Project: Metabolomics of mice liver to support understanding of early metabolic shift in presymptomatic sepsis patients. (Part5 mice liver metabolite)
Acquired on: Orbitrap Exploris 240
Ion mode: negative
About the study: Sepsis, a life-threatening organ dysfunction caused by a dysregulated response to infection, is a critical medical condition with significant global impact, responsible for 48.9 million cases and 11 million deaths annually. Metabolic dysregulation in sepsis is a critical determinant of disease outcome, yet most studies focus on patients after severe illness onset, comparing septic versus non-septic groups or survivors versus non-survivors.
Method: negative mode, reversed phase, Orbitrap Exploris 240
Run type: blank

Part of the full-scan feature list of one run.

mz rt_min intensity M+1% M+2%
142.929 13.28 5.0e4 - -
114.949 13.28 4.9e4 - -
201.867 13.28 4.8e4 - -
397.139 13.28 4.0e4 - -
248.922 13.28 3.9e4 - -
246.908 13.28 3.5e4 - -
550.799 13.28 3.5e4 - -
365.884 13.28 3.4e4 - -
330.899 13.28 3.2e4 - -
102.934 13.29 8.3e4 - -
384.874 13.29 4.3e4 - -
611.717 13.29 4.1e4 - -
193.839 13.29 3.7e4 - -
348.839 13.29 2.6e4 - -
299.824 13.29 2.6e4 - -
507.876 13.30 4.1e4 - -
327.906 13.30 3.9e4 - -
526.810 13.30 3.4e4 - -
561.865 13.30 3.3e4 - -
222.841 13.30 2.9e4 - -
496.790 13.31 5.2e4 - -
257.920 13.31 3.9e4 - -
535.807 13.31 3.3e4 - -
191.937 13.31 2.7e4 - -
553.876 13.32 4.4e4 - -
131.944 13.32 3.9e4 - -
159.887 13.32 3.8e4 - -
414.851 13.33 3.9e4 - -
100.905 13.33 3.1e4 - -
404.954 13.33 2.7e4 - -
178.961 13.34 4.4e4 - -
426.829 13.34 3.8e4 - -
230.905 13.34 3.0e4 - -
266.896 13.36 3.5e4 - -
516.824 13.36 3.1e4 - -
606.788 13.36 3.0e4 - -
193.997 13.36 2.7e4 - -
454.135 13.36 2.5e4 - -
372.901 13.37 3.6e4 - -
101.981 13.37 3.4e4 - -
748.725 13.37 3.0e4 - -
147.942 13.37 2.7e4 - -
517.779 13.37 2.4e4 - -
290.890 13.38 3.1e4 - -
550.799 13.38 2.7e4 - -
324.908 13.38 2.7e4 - -
678.796 13.39 3.7e4 - -
679.705 13.39 3.4e4 - -
466.795 13.39 3.2e4 - -
336.846 13.39 3.0e4 - -
236.920 13.39 2.8e4 - -
210.916 13.39 2.6e4 - -
136.872 13.39 2.6e4 - -
766.694 13.39 2.5e4 - -
276.896 13.40 3.4e4 - -
309.174 13.40 3.4e4 - -
348.839 13.40 3.2e4 - -
130.940 13.40 2.9e4 - -
146.943 13.40 2.9e4 - -
187.873 13.40 2.8e4 - -
418.846 13.40 2.8e4 - -
227.887 13.40 2.7e4 - -
100.953 13.40 2.6e4 - -
89.941 13.41 4.6e4 - -
624.708 13.41 3.3e4 - -
335.881 13.41 3.0e4 - -
617.766 13.41 2.8e4 - -
497.814 13.41 2.6e4 - -
165.894 13.42 4.0e4 - -
327.831 13.44 4.6e4 - -
452.923 13.44 3.9e4 - -
527.808 13.44 3.8e4 - -
191.937 13.44 3.0e4 - -
538.801 13.44 2.8e4 - -
579.812 13.45 4.0e4 - -
319.890 13.45 3.6e4 - -
221.842 13.45 3.5e4 - -
654.721 13.45 3.5e4 - -
186.853 13.45 3.4e4 - -
186.934 13.45 3.2e4 - -
173.876 13.45 3.0e4 - -
309.857 13.46 4.8e4 - -
342.825 13.46 4.2e4 - -
367.877 13.46 2.9e4 - -
208.977 13.46 2.9e4 - -
321.872 13.46 2.9e4 - -
187.936 13.46 2.7e4 - -
321.889 13.46 2.7e4 - -
594.838 13.46 2.6e4 - -
148.939 13.46 2.5e4 - -
102.934 13.48 8.4e4 - -
218.952 13.48 4.4e4 - -
158.893 13.48 3.7e4 - -
455.786 13.48 3.6e4 - -
147.935 13.48 3.6e4 - -
199.851 13.48 2.9e4 - -
482.811 13.48 2.8e4 - -
234.932 13.48 2.6e4 - -
189.940 13.48 2.5e4 - -
191.932 13.49 5.9e4 - -
